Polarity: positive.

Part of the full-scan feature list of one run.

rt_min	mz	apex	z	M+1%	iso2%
17.69	655.533	9.0e1	-	-	-
17.69	683.563	7.3e1	-	-	-
17.69	679.661	4.4e1	-	-	-
17.70	630.556	1.5e2	-	-	-
17.70	591.528	1.4e2	-	-	-
17.70	644.580	1.4e2	-	-	-
17.70	584.472	1.4e2	-	-	-
17.70	504.428	1.2e2	-	-	-
17.70	499.384	1.1e2	-	-	-
17.70	638.621	1.1e2	-	-	-
17.70	497.454	9.4e1	-	-	-
17.70	583.580	6.5e1	-	-	-
17.70	719.525	6.2e1	-	-	-
17.71	543.430	1.5e2	-	-	-
17.71	554.538	1.5e2	-	-	-
17.71	589.508	1.3e2	-	-	-
17.71	473.355	1.3e2	-	-	-
17.71	685.561	1.2e2	-	-	-
17.71	643.536	1.1e2	-	-	-
17.71	581.562	1.0e2	-	-	-
17.71	533.352	9.8e1	-	-	-
17.71	411.346	9.3e1	-	-	-
17.71	666.656	9.0e1	-	-	-
17.71	596.475	8.7e1	-	-	-
17.71	393.306	8.3e1	-	-	-
17.71	667.553	7.6e1	-	-	-
17.71	394.336	7.3e1	-	-	-
17.71	623.491	7.1e1	-	-	-
17.71	336.287	5.9e1	-	-	-
17.71	660.467	5.5e1	-	-	-
17.71	398.343	4.6e1	-	-	-
17.71	834.198	4.4e1	-	-	-
17.72	466.411	1.4e2	-	-	-
17.72	678.645	1.3e2	-	-	-
17.72	599.499	1.2e2	-	-	-
17.72	504.423	1.1e2	-	-	-
17.72	674.626	1.1e2	-	-	-
17.72	419.320	1.1e2	-	-	-
17.72	633.582	1.1e2	-	-	-
17.72	686.605	1.0e2	-	-	-
17.72	408.343	9.8e1	-	-	-
17.72	447.345	9.6e1	-	-	-
17.72	450.384	9.0e1	-	-	-
17.72	569.563	5.9e1	-	-	-
17.72	745.556	5.5e1	-	-	-
17.72	642.543	1.5e2	-	-	-
17.72	495.435	1.4e2	-	-	-
17.72	503.406	1.4e2	-	-	-
17.72	396.324	1.4e2	-	-	-
17.72	493.427	1.3e2	-	-	-
17.72	477.397	1.3e2	-	-	-
17.72	619.571	1.3e2	-	-	-
17.72	545.446	1.3e2	-	-	-
17.72	465.399	1.3e2	-	-	-
17.72	461.366	1.1e2	-	-	-
17.72	407.325	1.0e2	-	-	-
17.72	515.410	1.0e2	-	-	-
17.72	595.469	9.9e1	-	-	-
17.72	689.517	9.6e1	-	-	-
17.72	423.345	9.4e1	-	-	-
17.72	639.518	9.3e1	-	-	-
17.72	431.319	8.5e1	-	-	-
17.72	692.660	8.4e1	-	-	-
17.72	597.588	8.3e1	-	-	-
17.72	435.354	7.7e1	-	-	-
17.72	446.326	7.6e1	-	-	-
17.72	391.283	7.5e1	-	-	-
17.72	436.363	7.1e1	-	-	-
17.72	702.667	7.1e1	-	-	-
17.72	790.580	6.7e1	-	-	-
17.72	832.199	5.7e1	-	-	-
17.72	412.361	4.9e1	-	-	-
17.73	452.392	1.4e2	-	-	-
17.73	624.612	1.3e2	-	-	-
17.73	530.435	1.3e2	-	-	-
17.73	658.598	1.2e2	-	-	-
17.73	525.492	1.1e2	-	-	-
17.73	663.611	1.0e2	-	-	-
17.73	721.539	1.0e2	-	-	-
17.73	677.635	8.6e1	-	-	-
17.73	498.480	8.6e1	-	-	-
17.73	681.546	6.3e1	-	-	-
17.73	542.542	4.6e1	-	-	-
17.73	611.167	4.5e1	-	-	-
17.74	523.467	1.5e2	-	-	-
17.74	547.472	1.4e2	-	-	-
17.74	660.605	1.4e2	-	-	-
17.74	577.516	1.4e2	-	-	-
17.74	517.424	1.3e2	-	-	-
17.74	424.353	1.3e2	-	-	-
17.74	561.486	1.3e2	-	-	-
17.74	539.509	1.3e2	-	-	-
17.74	641.532	1.2e2	-	-	-
17.74	421.339	1.2e2	-	-	-
17.74	612.518	1.2e2	-	-	-
17.74	443.318	9.8e1	-	-	-
17.74	488.384	9.6e1	-	-	-
17.74	671.559	9.4e1	-	-	-
17.74	637.618	9.1e1	-	-	-
17.74	772.570	5.5e1	-	-	-
17.74	354.278	5.3e1	-	-	-
17.74	358.257	4.7e1	-	-	-
17.74	514.510	4.5e1	-	-	-
17.75	438.376	1.4e2	-	-	-
17.75	571.459	1.4e2	-	-	-
17.75	463.380	1.3e2	-	-	-
17.75	487.369	1.3e2	-	-	-
17.75	599.488	1.2e2	-	-	-
17.75	609.578	1.2e2	-	-	-
17.75	476.398	1.0e2	-	-	-
17.75	453.400	1.0e2	-	-	-
17.75	541.430	9.3e1	-	-	-
17.75	462.380	8.7e1	-	-	-
17.75	397.331	8.1e1	-	-	-
17.75	215.123	6.7e1	-	-	-
17.75	716.685	5.3e1	-	-	-
17.76	557.444	1.4e2	-	-	-
17.76	509.456	1.4e2	-	-	-
17.76	650.627	1.4e2	-	-	-
17.76	565.512	1.3e2	-	-	-
17.76	512.399	1.2e2	-	-	-
17.76	495.443	1.2e2	-	-	-
17.76	619.562	1.2e2	-	-	-
17.76	527.410	1.2e2	-	-	-
17.76	453.394	1.1e2	-	-	-
17.76	526.513	1.1e2	-	-	-
17.76	688.625	1.1e2	-	-	-
17.76	617.547	1.1e2	-	-	-
17.76	583.459	9.7e1	-	-	-
17.76	655.545	9.3e1	-	-	-
17.76	497.464	8.6e1	-	-	-
17.76	460.361	6.4e1	-	-	-
17.76	582.457	6.3e1	-	-	-
17.76	583.573	6.1e1	-	-	-
17.76	689.645	5.9e1	-	-	-
17.76	906.217	4.8e1	-	-	-
17.77	551.507	1.5e2	-	-	-
17.77	542.419	1.5e2	-	-	-
17.77	585.469	1.4e2	-	-	-
17.77	505.425	1.4e2	-	-	-
17.77	533.454	1.3e2	-	-	-
17.77	698.589	1.3e2	-	-	-
17.77	644.572	1.2e2	-	-	-
17.77	676.635	1.2e2	-	-	-
17.77	579.541	1.2e2	-	-	-
17.77	567.540	1.1e2	-	-	-
17.77	501.397	1.1e2	-	-	-
17.77	409.341	1.0e2	-	-	-
17.77	596.484	1.0e2	-	-	-
17.77	433.337	9.9e1	-	-	-
17.77	690.654	9.6e1	-	-	-
17.77	437.367	8.4e1	-	-	-
17.77	450.389	8.3e1	-	-	-
17.77	415.293	8.0e1	-	-	-
17.77	514.406	7.5e1	-	-	-
17.77	667.540	6.2e1	-	-	-
17.77	747.549	5.6e1	-	-	-
17.77	229.136	4.9e1	-	-	-
17.77	799.608	4.6e1	-	-	-
17.77	830.635	4.6e1	-	-	-
17.77	482.814	4.3e1	-	-	-
17.77	479.412	1.3e2	-	-	-
17.77	532.461	1.3e2	-	-	-
17.77	553.530	1.1e2	-	-	-
17.77	449.366	1.0e2	-	-	-
17.77	516.422	9.3e1	-	-	-
17.77	502.405	9.2e1	-	-	-
17.77	647.596	9.0e1	-	-	-
17.77	313.230	8.8e1	-	-	-
17.77	625.524	8.0e1	-	-	-
17.77	500.393	7.5e1	-	-	-
17.77	425.365	7.0e1	-	-	-
17.77	898.737	6.8e1	-	-	-
17.77	444.328	5.7e1	-	-	-
17.77	291.249	5.2e1	-	-	-
17.77	338.327	4.3e1	-	-	-
17.78	662.625	1.4e2	-	-	-
17.78	621.589	1.3e2	-	-	-
17.78	451.382	1.2e2	-	-	-
17.78	587.497	1.0e2	-	-	-
17.78	502.413	8.0e1	-	-	-
17.78	536.143	4.5e1	-	-	-
17.79	527.832	1.4e2	1	53	-
17.79	481.426	1.2e2	-	-	-
17.79	710.608	8.8e1	-	-	-
17.79	701.547	8.4e1	-	-	-
17.79	610.165	7.2e1	-	-	-
17.79	644.470	6.5e1	-	-	-
17.81	687.600	1.3e2	-	-	-
17.81	508.810	1.3e2	-	-	-
17.81	458.814	7.0e1	-	-	-
17.82	115.968	1.4e2	-	-	-
17.82	104.009	1.1e2	-	-	-
17.82	375.786	8.8e1	-	-	-
17.83	137.967	7.3e1	-	-	-
17.84	284.830	1.4e2	-	-	-
17.84	270.883	1.2e2	-	-	-
17.84	170.964	6.9e1	-	-	-
17.84	431.748	4.5e1	-	-	-
17.86	163.991	5.7e1	-	-	-
